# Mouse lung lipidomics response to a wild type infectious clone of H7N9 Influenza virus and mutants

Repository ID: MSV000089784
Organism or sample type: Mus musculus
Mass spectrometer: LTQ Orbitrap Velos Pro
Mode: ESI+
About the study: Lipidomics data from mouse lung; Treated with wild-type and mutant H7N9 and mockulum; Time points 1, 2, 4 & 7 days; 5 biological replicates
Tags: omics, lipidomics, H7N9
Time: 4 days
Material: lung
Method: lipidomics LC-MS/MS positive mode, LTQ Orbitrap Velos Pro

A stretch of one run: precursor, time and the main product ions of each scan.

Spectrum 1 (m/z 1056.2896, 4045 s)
417.0341 (159)
415.0343 (257)
400.9808 (172)
361.0242 (187)
360.0266 (164)
359.0274 (607)
357.0653 (339)
356.0687 (395)
355.0673 (954)
344.9758 (155)
342.0173 (172)
341.0152 (360)
301.0576 (210)
300.0591 (259)
299.0600 (940)
287.0052 (107)
285.0077 (426)
283.0479 (115)
282.0499 (232)
281.0499 (690)
239.0935 (492)
226.0405 (120)
225.0415 (715)
222.0834 (174)
221.0830 (1000)
167.0544 (224)
151.0405 (107)
149.0441 (958)

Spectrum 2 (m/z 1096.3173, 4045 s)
1079.9725 (566)
1079.1804 (1000)
1063.1501 (289)
1060.1453 (236)
1055.8479 (142)
1050.9772 (231)
1037.6404 (208)
1034.8440 (159)
1025.1782 (204)
1015.9961 (165)
1012.6256 (269)
1011.0626 (286)
1010.1846 (237)
1009.1130 (218)
984.0198 (143)
980.1104 (189)
962.9382 (232)
931.6517 (291)
926.0548 (173)
907.9438 (193)
878.1288 (170)
823.8738 (200)
766.8256 (174)
701.4268 (181)
699.7579 (174)
662.8723 (158)
420.2534 (148)
391.3422 (164)

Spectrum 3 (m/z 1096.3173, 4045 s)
1079.2084 (863)
1078.0266 (1000)
1052.6483 (180)
1051.9482 (731)
1048.2444 (192)
1039.0791 (180)
1037.9238 (163)
1036.8802 (264)
1036.0061 (112)
1034.9911 (167)
1034.3221 (207)
1022.5675 (182)
1008.1211 (166)
981.9095 (137)
939.3198 (201)
902.0045 (135)
878.7655 (116)
874.9736 (112)
857.7623 (144)
770.3896 (232)
742.6637 (214)
739.7085 (117)
728.8209 (134)
661.5616 (129)
605.1686 (177)
551.4473 (118)
518.7242 (159)
279.1915 (114)

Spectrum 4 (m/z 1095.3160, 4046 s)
1078.0193 (784)
1077.1694 (1000)
1064.9825 (193)
1059.4006 (312)
1051.0552 (234)
1050.0215 (141)
1035.0944 (182)
1027.8143 (117)
1021.4604 (135)
1007.7272 (207)
1005.0931 (134)
1001.3585 (166)
996.8916 (168)
996.0811 (310)
948.8055 (146)
909.0189 (160)
876.8575 (136)
864.7977 (155)
838.7273 (120)
837.7767 (148)
816.8173 (117)
807.9646 (158)
806.9116 (130)
682.7103 (122)
633.6248 (139)
409.1846 (121)
368.9211 (117)
364.3910 (141)

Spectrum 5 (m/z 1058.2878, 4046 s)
417.0344 (228)
361.0236 (407)
360.0279 (249)
359.0272 (431)
358.0653 (256)
357.0653 (804)
356.0678 (497)
355.0678 (732)
343.0128 (275)
341.0159 (279)
301.0577 (427)
300.0603 (371)
299.0603 (666)
287.0046 (209)
285.0081 (353)
283.0473 (344)
282.0500 (219)
281.0492 (530)
239.0933 (429)
227.0377 (195)
226.0413 (184)
225.0416 (655)
223.0794 (331)
222.0828 (268)
221.0828 (879)
167.0545 (228)
151.0405 (186)
149.0440 (1000)

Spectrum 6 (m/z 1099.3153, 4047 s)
1081.9971 (1000)
1081.0143 (707)
1068.6182 (116)
1040.9708 (133)
1039.1155 (153)
1037.0187 (238)
979.0985 (328)
959.9449 (176)
937.5702 (365)
927.9070 (126)
923.7771 (152)
917.1967 (251)
913.8665 (133)
898.9285 (147)
895.8625 (131)
888.0765 (118)
853.8939 (142)
849.8036 (140)
837.8617 (340)
812.0986 (366)
799.8208 (146)
796.9169 (232)
788.7693 (118)
699.7497 (174)
552.5883 (152)
504.4147 (153)
350.3297 (136)
281.1573 (117)

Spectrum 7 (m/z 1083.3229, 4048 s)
1066.9801 (242)
1066.0142 (1000)
1048.8652 (178)
1041.2139 (298)
1028.8860 (111)
1024.1219 (486)
1021.9948 (212)
1016.6221 (134)
1009.3701 (143)
1000.2452 (127)
997.8297 (238)
996.1459 (162)
948.3926 (140)
897.9755 (173)
882.9819 (214)
839.7765 (110)
837.8528 (287)
832.6481 (113)
723.6252 (126)
690.0085 (191)
661.8494 (123)
649.8809 (136)
507.4978 (160)
493.4938 (147)
473.4457 (172)
445.3371 (173)
429.0236 (111)
356.2239 (132)

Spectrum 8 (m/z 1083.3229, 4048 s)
1066.1486 (343)
1065.2101 (1000)
1064.4796 (139)
1048.1415 (116)
1047.1262 (135)
1040.8516 (78)
1035.3268 (61)
1023.7064 (118)
1022.8145 (455)
1021.0896 (92)
1009.9529 (64)
1004.8107 (104)
994.9417 (97)
937.9387 (78)
908.8269 (90)
878.8444 (102)
837.7260 (84)
831.5995 (84)
783.1256 (75)
771.8014 (101)
767.8314 (88)
668.5739 (83)
577.4837 (94)
574.5347 (94)
506.3139 (266)
430.0457 (82)
429.1826 (95)
355.1830 (73)

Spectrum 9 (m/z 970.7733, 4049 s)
953.8334 (1000)
953.1919 (134)
935.7604 (86)
673.5453 (123)
672.5632 (85)
651.5886 (79)
650.5771 (100)
649.5463 (673)
648.5679 (645)
647.6040 (191)
627.5593 (48)
626.5162 (70)
625.5553 (667)
624.5695 (693)
623.5608 (248)
339.2366 (58)
338.2306 (100)
337.2524 (116)
311.2549 (46)

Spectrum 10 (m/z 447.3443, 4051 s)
307.1384 (274)
289.0843 (1000)
141.0734 (692)
99.0893 (170)
85.1163 (185)

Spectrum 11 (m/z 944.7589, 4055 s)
927.8726 (1000)
909.9260 (61)
671.5541 (54)
651.5905 (40)
649.6145 (123)
647.5924 (219)
625.5894 (443)
624.5983 (240)
623.6030 (293)
621.5894 (54)
599.5924 (537)
598.5652 (188)
597.5798 (151)
314.3025 (50)
313.2500 (63)
311.2194 (41)

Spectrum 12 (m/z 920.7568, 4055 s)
903.8131 (1000)
885.7626 (92)
835.8162 (46)
649.5770 (127)
648.5647 (113)
625.5314 (60)
624.5479 (42)
623.5250 (130)
622.5485 (91)
621.5612 (58)
619.6597 (57)
601.5747 (67)
600.5974 (95)
599.5845 (192)
598.5391 (156)
597.5583 (40)
575.5734 (555)
574.5504 (635)
573.5562 (215)
311.2048 (51)

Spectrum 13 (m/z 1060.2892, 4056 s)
363.0217 (197)
362.0227 (324)
361.0248 (451)
360.0296 (284)
359.0565 (283)
358.0670 (400)
357.0656 (919)
356.0686 (473)
355.0682 (398)
343.0131 (356)
301.0572 (641)
300.0596 (451)
299.0608 (392)
287.0072 (283)
285.0077 (216)
284.0488 (218)
283.0476 (390)
281.0509 (401)
239.0930 (404)
227.0372 (359)
225.0413 (413)
223.0797 (523)
222.0832 (320)
221.0830 (781)
167.0551 (209)
151.0402 (285)
150.0439 (204)
149.0442 (1000)

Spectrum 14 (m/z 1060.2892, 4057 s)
1043.1981 (340)
509.2049 (87)
508.1839 (107)
507.1250 (254)
506.1502 (298)
505.1177 (365)
504.0963 (127)
434.1552 (89)
433.0847 (259)
432.0618 (281)
431.0687 (385)
430.0895 (162)
429.1052 (124)
359.0262 (368)
358.0244 (511)
357.0212 (1000)
356.0457 (492)
355.0429 (486)
343.9984 (106)
343.0082 (160)
342.0720 (111)
341.0585 (99)
284.0358 (176)
282.9787 (394)
281.9922 (230)
280.9706 (267)
268.9652 (119)
266.9792 (111)

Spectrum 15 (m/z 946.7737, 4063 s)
929.8601 (1000)
928.9805 (42)
911.8193 (83)
649.6216 (246)
648.5846 (175)
647.6156 (56)
626.5975 (47)
625.6071 (118)
624.6198 (113)
623.5906 (40)
617.6105 (58)
602.5755 (61)
601.5976 (698)
600.5981 (809)
599.5942 (287)

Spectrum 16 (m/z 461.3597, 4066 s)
443.3431 (189)
387.2719 (44)
321.1492 (291)
307.1564 (408)
303.1095 (836)
289.0382 (1000)
155.0696 (534)
148.9660 (117)
141.0199 (672)
113.0412 (51)
99.0834 (319)
85.0927 (286)
83.1099 (63)

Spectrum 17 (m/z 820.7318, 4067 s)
603.5217 (87)
577.5059 (130)
576.5026 (88)
575.4915 (196)
574.4861 (145)
549.4758 (1000)
548.4725 (906)
547.4686 (258)
523.4606 (237)
522.4570 (188)
521.4464 (273)
520.4409 (192)
238.2230 (132)
237.2200 (172)
219.2099 (72)
186.0770 (104)
185.0760 (191)
184.0722 (669)
149.1319 (69)
136.1195 (77)
135.1161 (188)
123.1161 (103)
122.1037 (86)
121.1005 (184)
109.1008 (173)
97.1009 (124)
96.0884 (80)
95.0852 (225)

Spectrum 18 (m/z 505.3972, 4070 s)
497.3710 (74)
488.3766 (220)
487.4297 (1000)
482.9608 (42)
477.4595 (64)
470.4090 (58)
463.4814 (79)
462.5005 (41)
460.4626 (327)
459.4953 (135)
449.4039 (80)
448.4698 (79)
447.3436 (130)
445.4810 (119)
443.4825 (65)
442.3676 (47)
429.4712 (41)
423.4480 (61)
417.1781 (127)
388.7101 (41)
343.2469 (59)
283.0986 (151)
282.1610 (53)
281.1038 (145)
253.0642 (44)
221.1691 (49)
195.1609 (44)
157.1790 (44)

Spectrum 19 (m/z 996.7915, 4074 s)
980.5791 (72)
979.9032 (1000)
979.2479 (184)
978.1898 (53)
961.9127 (51)
699.6459 (146)
697.5968 (66)
675.6347 (131)
674.6666 (79)
673.6611 (52)
653.7322 (42)
652.6019 (69)
651.5974 (827)
650.6201 (868)
649.6110 (676)
648.5933 (99)
647.6216 (49)
339.3236 (42)
313.3245 (41)

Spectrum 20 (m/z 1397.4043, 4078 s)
1381.3170 (129)
1380.6067 (362)
1355.9260 (173)
1349.3538 (1000)
1338.8048 (166)
1310.5546 (150)
1236.9619 (196)
1192.4607 (192)
1170.2251 (156)
1096.3099 (139)
1053.6053 (141)
851.8634 (44)
824.9358 (297)
771.5868 (83)
672.7672 (208)
547.6483 (169)
460.3060 (158)
369.1930 (226)

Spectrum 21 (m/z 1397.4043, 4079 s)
1379.4464 (1000)
1348.5129 (866)
1337.0424 (187)
1161.1943 (107)
1126.5995 (436)
1120.1902 (108)
1083.2225 (309)
1080.2375 (149)
1003.9573 (179)
925.8489 (108)
910.9280 (75)
558.4371 (120)

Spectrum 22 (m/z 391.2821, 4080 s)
373.2674 (135)
279.1197 (981)
260.9943 (243)
167.0492 (200)
148.9677 (1000)
113.0718 (301)

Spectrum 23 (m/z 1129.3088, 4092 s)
430.0874 (137)
429.0844 (163)
416.0353 (112)
415.0340 (175)
400.9826 (177)
360.0267 (314)
359.0264 (717)
356.0684 (415)
355.0676 (896)
344.9735 (148)
342.0162 (219)
341.0157 (479)
300.0597 (231)
299.0599 (750)
286.0084 (128)
285.0078 (416)
282.0499 (198)
281.0492 (578)
266.9966 (91)
240.0932 (101)
239.0934 (475)
226.0415 (109)
225.0414 (668)
222.0832 (181)
221.0829 (1000)
207.0309 (84)
167.0542 (217)
149.0439 (850)

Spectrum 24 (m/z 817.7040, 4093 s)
799.7871 (185)
798.7930 (120)
184.9844 (155)
183.9976 (1000)

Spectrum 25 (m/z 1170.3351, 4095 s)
1154.2019 (586)
1153.2716 (588)
1117.9731 (484)
1108.4490 (698)
1071.6793 (101)
1054.3650 (682)
1041.9994 (334)
983.2067 (957)
926.9717 (375)
919.7860 (993)
914.7991 (586)
901.3988 (1000)
827.5543 (441)
793.4886 (536)
733.6471 (415)
705.5269 (395)
660.6595 (446)
550.8488 (875)
521.5295 (292)
481.2315 (222)

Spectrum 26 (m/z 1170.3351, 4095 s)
1153.2139 (1000)
1152.2401 (506)
1139.1674 (332)
1134.0520 (371)
1110.2467 (501)
1082.0367 (250)
1061.0564 (196)
1055.5492 (243)
1040.4172 (274)
1038.0398 (317)
1014.8732 (174)
1014.1589 (294)
996.7974 (228)
980.0093 (214)
975.9141 (182)
974.9501 (190)
967.8071 (271)
891.0006 (181)
859.6746 (204)
837.7839 (346)
836.6655 (204)
835.7637 (570)
827.0916 (271)
824.8802 (177)
785.6653 (192)
784.8606 (312)
765.3402 (174)
544.5061 (297)

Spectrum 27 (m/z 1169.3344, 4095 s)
1152.1943 (707)
1151.1954 (1000)
1127.1233 (128)
1125.1669 (148)
1124.2365 (137)
1110.2100 (363)
1109.2794 (342)
1106.2576 (158)
1080.0286 (119)
1058.1129 (114)
1052.2837 (108)
1050.0787 (198)
1039.3467 (221)
1035.1233 (104)
1009.0968 (139)
1006.2467 (178)
938.1956 (129)
937.0198 (109)
898.7507 (170)
844.6816 (198)
832.7212 (141)
790.4645 (145)
760.8468 (140)
753.8851 (244)
752.8790 (106)
578.6951 (136)
517.5593 (166)
392.3898 (156)

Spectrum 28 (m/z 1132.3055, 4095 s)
417.0345 (202)
361.0238 (469)
360.0275 (287)
359.0266 (515)
357.0656 (542)
356.0681 (487)
355.0676 (799)
343.0132 (300)
342.0163 (278)
341.0149 (286)
301.0573 (309)
300.0593 (336)
299.0594 (650)
287.0044 (234)
285.0080 (341)
283.0461 (240)
282.0497 (263)
281.0496 (402)
240.0941 (246)
239.0930 (434)
227.0374 (175)
226.0409 (212)
225.0414 (737)
223.0795 (242)
222.0826 (285)
221.0827 (956)
150.0434 (161)
149.0438 (1000)

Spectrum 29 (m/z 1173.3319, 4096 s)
1156.3247 (1000)
1155.3002 (782)
1138.2983 (207)
1137.1160 (250)
1136.5089 (531)
1115.1482 (323)
1113.9445 (255)
1113.0880 (410)
1092.2981 (468)
1077.8812 (194)
1032.0603 (244)
995.4939 (202)
956.2540 (261)
940.8352 (341)
907.7218 (187)
906.1897 (277)
872.9115 (217)
854.0270 (202)
848.2773 (185)
830.1331 (243)
813.5034 (221)
729.8481 (217)
640.5237 (195)
548.0337 (193)
547.4160 (257)
482.4609 (311)
355.0175 (373)
288.9596 (195)

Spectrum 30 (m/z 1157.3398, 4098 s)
1141.3572 (672)
1140.0963 (1000)
1123.2090 (246)
1119.9075 (164)
1113.2743 (429)
1112.1705 (229)
1095.1814 (832)
1083.1078 (171)
1004.1151 (257)
969.9545 (196)
949.8759 (182)
934.3147 (191)
910.1772 (271)
897.6864 (161)
888.0447 (186)
884.9459 (237)
880.7748 (216)
797.8829 (176)
783.9316 (176)
749.7800 (154)
725.6378 (279)
652.7736 (200)
605.5765 (166)
579.3866 (231)
572.2352 (273)
527.1702 (178)
431.1377 (345)
281.1344 (288)

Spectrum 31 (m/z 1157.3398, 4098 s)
1140.0966 (993)
1139.2440 (1000)
1121.5040 (207)
1109.1600 (162)
1098.7430 (206)
1097.1570 (490)
1095.3818 (175)
1092.0266 (211)
1076.2504 (275)
1067.4690 (181)
1062.7260 (168)
1009.2875 (177)
1007.0035 (180)
992.1584 (228)
982.9227 (213)
938.6420 (206)
924.0432 (171)
884.8739 (205)
828.2631 (161)
826.7659 (288)
757.0396 (162)
740.9100 (195)
719.6744 (232)
708.6063 (210)
633.4506 (174)
506.3483 (168)
463.3843 (208)
356.3608 (247)

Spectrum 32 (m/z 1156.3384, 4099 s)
1139.3029 (383)
1138.1896 (1000)
1137.3314 (168)
1120.6249 (364)
1111.5431 (92)
1110.1062 (121)
1096.3715 (91)
1095.2384 (91)
1093.0295 (107)
1091.1846 (84)
1082.8260 (66)
1077.5415 (99)
1074.2543 (67)
1071.7081 (70)
1070.9827 (93)
1061.0886 (77)
989.1071 (88)
987.9795 (135)
854.3201 (101)
809.9556 (92)
796.5178 (67)
548.5109 (83)
429.1531 (130)
415.3593 (68)
355.1036 (209)
311.2791 (91)
307.2301 (68)
281.1142 (98)

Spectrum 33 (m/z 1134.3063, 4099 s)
362.0241 (204)
361.0237 (378)
360.0261 (195)
359.0259 (210)
357.0655 (282)
346.9702 (160)
343.0145 (283)
342.0152 (161)
301.0570 (345)
300.0597 (344)
299.0598 (453)
287.0053 (365)
286.0079 (236)
285.0075 (412)
283.0471 (247)
282.0503 (238)
281.0497 (406)
239.0930 (208)
227.0379 (376)
226.0414 (216)
225.0414 (504)
223.0794 (320)
222.0830 (222)
221.0832 (566)
167.0539 (168)
151.0404 (351)
150.0428 (223)
149.0440 (1000)

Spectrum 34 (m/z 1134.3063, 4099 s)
1117.2784 (237)
1116.2672 (110)
507.1670 (181)
506.1495 (245)
505.1435 (269)
434.1120 (259)
433.1260 (604)
432.1093 (707)
431.1169 (1000)
430.1118 (455)
429.1384 (378)
359.0475 (315)
358.0491 (457)
357.0690 (909)
356.0856 (496)
355.0968 (514)
345.0549 (127)
344.0981 (147)
343.0376 (425)
342.0066 (225)
341.0288 (198)
327.0242 (121)
284.0536 (143)
283.0147 (340)
282.0181 (186)
281.0360 (246)
268.9887 (127)
267.0012 (160)

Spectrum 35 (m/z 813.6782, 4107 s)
795.7859 (264)
753.7466 (48)
628.6290 (151)
184.0330 (1000)

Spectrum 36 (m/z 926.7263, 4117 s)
910.0521 (66)
909.2361 (46)
672.5736 (104)
671.5275 (74)
670.5393 (1000)
669.5859 (408)
648.7578 (58)
646.5947 (600)
645.5250 (277)
644.6573 (83)
643.6216 (51)
624.6625 (53)
622.6151 (224)
621.6190 (143)
598.5326 (839)
597.6373 (489)
576.6195 (79)
352.2843 (54)
351.2798 (102)

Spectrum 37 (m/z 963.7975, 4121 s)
946.8942 (1000)
946.0306 (928)
945.0981 (139)
928.8628 (513)
927.9539 (127)
905.8099 (113)
904.8086 (198)
903.8358 (279)
903.0370 (72)
902.0681 (89)
878.7678 (103)
707.7026 (78)
693.6731 (188)
681.6987 (98)
664.6576 (91)
659.6090 (199)
648.5826 (105)
645.7035 (152)
637.4848 (100)
635.6547 (385)
629.6967 (73)
618.6357 (80)
617.6823 (105)
603.6548 (107)
602.7250 (116)
601.7509 (96)
593.2622 (81)
576.6332 (106)

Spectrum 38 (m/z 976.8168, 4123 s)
976.8274 (1000)
959.8909 (210)
959.0432 (38)
720.5004 (66)
719.5601 (28)
695.5955 (16)
694.6360 (25)
692.6083 (43)
691.6196 (39)
676.6280 (18)
675.6054 (14)
674.6516 (41)
673.6937 (51)
672.6888 (19)
655.6105 (48)
654.6761 (71)
653.5795 (50)
652.5673 (23)
649.6223 (21)
648.5930 (110)
647.5199 (101)
646.5336 (70)
645.5618 (72)
630.5898 (17)
629.5818 (23)
628.5721 (23)
627.6089 (19)
626.5721 (20)

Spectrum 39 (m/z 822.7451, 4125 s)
805.7791 (326)
804.7574 (200)
605.5834 (85)
604.6067 (87)
578.5504 (43)
577.5534 (399)
576.5666 (438)
575.5836 (136)
551.5278 (831)
550.5421 (1000)
549.5665 (622)
548.5440 (402)
547.5554 (126)
524.5254 (52)
523.5004 (405)
522.5143 (573)
521.5298 (228)

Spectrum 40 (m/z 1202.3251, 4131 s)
430.0851 (74)
429.0865 (135)
418.9922 (76)
416.0330 (146)
415.0340 (283)
400.9820 (154)
360.0265 (293)
359.0262 (680)
356.0685 (284)
355.0676 (772)
344.9736 (165)
342.0157 (172)
341.0160 (441)
300.0600 (227)
299.0601 (791)
286.0075 (116)
285.0079 (415)
282.0499 (190)
281.0494 (704)
266.9973 (67)
240.0941 (108)
239.0933 (443)
226.0416 (152)
225.0413 (703)
222.0837 (181)
221.0829 (1000)
167.0544 (191)
149.0439 (853)

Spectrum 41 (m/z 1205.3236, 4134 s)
1188.5254 (301)
1187.4545 (81)
1172.1343 (229)
506.0811 (193)
505.1830 (456)
504.1834 (522)
503.1188 (583)
432.2024 (331)
431.1783 (807)
430.0696 (1000)
429.1236 (940)
415.2177 (91)
358.0635 (97)
357.0935 (367)
356.1262 (506)
355.0586 (842)
343.0330 (356)
342.1094 (375)
341.0598 (531)
328.0041 (105)
326.9076 (175)
326.0184 (70)
296.1317 (87)
284.1362 (88)
283.1269 (230)
281.9655 (352)
281.0465 (630)
267.0691 (162)

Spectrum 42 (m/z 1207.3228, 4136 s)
1190.4203 (377)
1174.2831 (327)
1173.3352 (199)
951.3169 (140)
507.2679 (358)
506.1093 (487)
505.1315 (446)
504.0558 (453)
503.1478 (319)
433.1801 (167)
432.1487 (622)
431.1244 (1000)
430.1422 (699)
429.1542 (483)
358.1175 (478)
357.0901 (892)
356.1028 (348)
355.1507 (535)
345.1191 (174)
344.0505 (215)
343.0448 (223)
341.0696 (465)
327.9868 (115)
325.0074 (155)
283.0693 (337)
282.1055 (201)
281.1618 (435)
269.0465 (120)

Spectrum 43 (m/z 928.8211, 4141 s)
910.9979 (43)
674.6305 (77)
672.5960 (411)
671.5668 (181)
650.5957 (69)
649.5767 (75)
648.5989 (866)
647.5974 (450)
646.5693 (992)
645.6044 (496)
626.6764 (68)
625.6274 (65)
624.6021 (1000)
623.6202 (561)
602.7098 (62)
598.5968 (210)
597.5907 (144)

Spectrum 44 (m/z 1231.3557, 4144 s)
1215.4606 (291)
1214.3076 (1000)
1189.9067 (152)
1189.0951 (246)
1187.1991 (158)
1173.8967 (254)
1172.9203 (152)
1172.0166 (543)
1170.4127 (213)
1168.7041 (277)
1097.1996 (328)
1095.7535 (176)
1076.2454 (332)
1071.3260 (176)
1046.1444 (246)
1040.0282 (286)
1033.2314 (191)
1029.0947 (329)
979.7467 (372)
962.1354 (170)
954.1401 (222)
952.3275 (212)
949.1288 (203)
869.6630 (470)
866.7601 (181)
789.0377 (281)
783.6519 (186)
656.7152 (191)

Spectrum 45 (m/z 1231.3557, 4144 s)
1213.9811 (381)
1213.0936 (1000)
1189.4374 (174)
1186.4208 (192)
1185.7025 (164)
1174.1797 (396)
1171.2976 (495)
1168.2128 (264)
1133.2886 (218)
1131.6710 (165)
1099.6282 (177)
1090.2615 (218)
1077.2972 (301)
1020.8622 (150)
1013.2161 (187)
978.1229 (172)
969.2401 (159)
944.9242 (167)
943.7803 (213)
905.9447 (202)
882.1382 (179)
878.9478 (145)
825.6141 (219)
795.8711 (266)
650.5767 (199)
599.7070 (184)
596.7587 (248)
491.1601 (145)

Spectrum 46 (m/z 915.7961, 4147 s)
915.8062 (1000)
898.8280 (767)
897.9369 (279)
897.0156 (125)
880.9408 (127)
880.0503 (57)
856.8129 (108)
855.8604 (260)
659.4955 (42)
658.7402 (47)
647.5715 (39)
635.6080 (60)
633.6633 (57)
618.6196 (207)
617.5785 (102)
616.5264 (155)
615.5619 (70)
604.6185 (44)
603.6434 (45)
602.6206 (156)
601.6537 (82)
599.6427 (54)
587.6339 (43)
585.6473 (38)
576.6800 (57)
575.5710 (61)
573.6516 (78)
549.5788 (38)

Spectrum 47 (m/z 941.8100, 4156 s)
924.9498 (143)
923.8793 (1000)
906.7866 (59)
905.9332 (206)
896.1829 (117)
882.8083 (124)
881.7756 (139)
867.9644 (42)
865.8260 (56)
854.0403 (67)
755.8047 (51)
713.8914 (50)
685.6011 (176)
673.6641 (62)
671.6323 (84)
661.5690 (114)
659.6604 (175)
643.4330 (87)
641.7010 (53)
623.5690 (80)
613.7030 (62)
600.6033 (45)
599.6205 (42)
577.7084 (55)
575.6256 (55)
551.5914 (44)
391.3450 (93)
306.1635 (42)

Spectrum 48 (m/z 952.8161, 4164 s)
935.7474 (1000)
917.8580 (78)
671.6396 (77)
653.6261 (108)
652.5690 (204)
651.5753 (121)
650.6224 (51)
631.6998 (79)
630.6600 (139)
629.6454 (88)
628.6852 (75)
627.5431 (44)
625.5752 (55)
607.5551 (236)
606.5515 (385)
605.5586 (415)
604.5750 (174)
603.5652 (123)
602.6132 (41)
312.2476 (46)

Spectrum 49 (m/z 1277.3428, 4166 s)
1261.3645 (55)
1245.4552 (139)
1244.4908 (75)
727.1720 (62)
579.2440 (97)
577.4290 (51)
505.2056 (273)
504.1902 (336)
503.1419 (485)
431.2299 (295)
430.2487 (490)
429.0828 (694)
416.1652 (47)
415.2232 (83)
369.1604 (58)
357.0303 (205)
356.1083 (510)
355.0694 (1000)
342.1397 (111)
341.1311 (344)
328.1246 (98)
326.9722 (106)
326.0511 (44)
325.0296 (50)
283.0458 (83)
281.9590 (168)
281.0319 (473)
267.0946 (73)

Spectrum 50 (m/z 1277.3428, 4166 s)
1260.4142 (95)
1244.3944 (68)
1243.5458 (82)
1021.2605 (58)
578.1450 (46)
577.3110 (71)
504.2519 (323)
503.1511 (559)
430.1520 (471)
429.0980 (896)
416.0109 (47)
415.0125 (69)
356.0246 (432)
355.0502 (1000)
341.9773 (134)
341.0443 (380)
328.0491 (82)
327.0067 (124)
326.0548 (112)
324.9540 (137)
282.1144 (161)
281.0743 (455)
266.9619 (149)

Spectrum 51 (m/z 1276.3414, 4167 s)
1242.8270 (51)
577.1168 (51)
503.1333 (517)
429.0777 (837)
415.1157 (74)
369.0993 (44)
355.0750 (1000)
341.0028 (428)
326.9631 (64)
325.0441 (105)
295.0938 (43)
281.0085 (427)
267.0392 (78)
264.9595 (42)
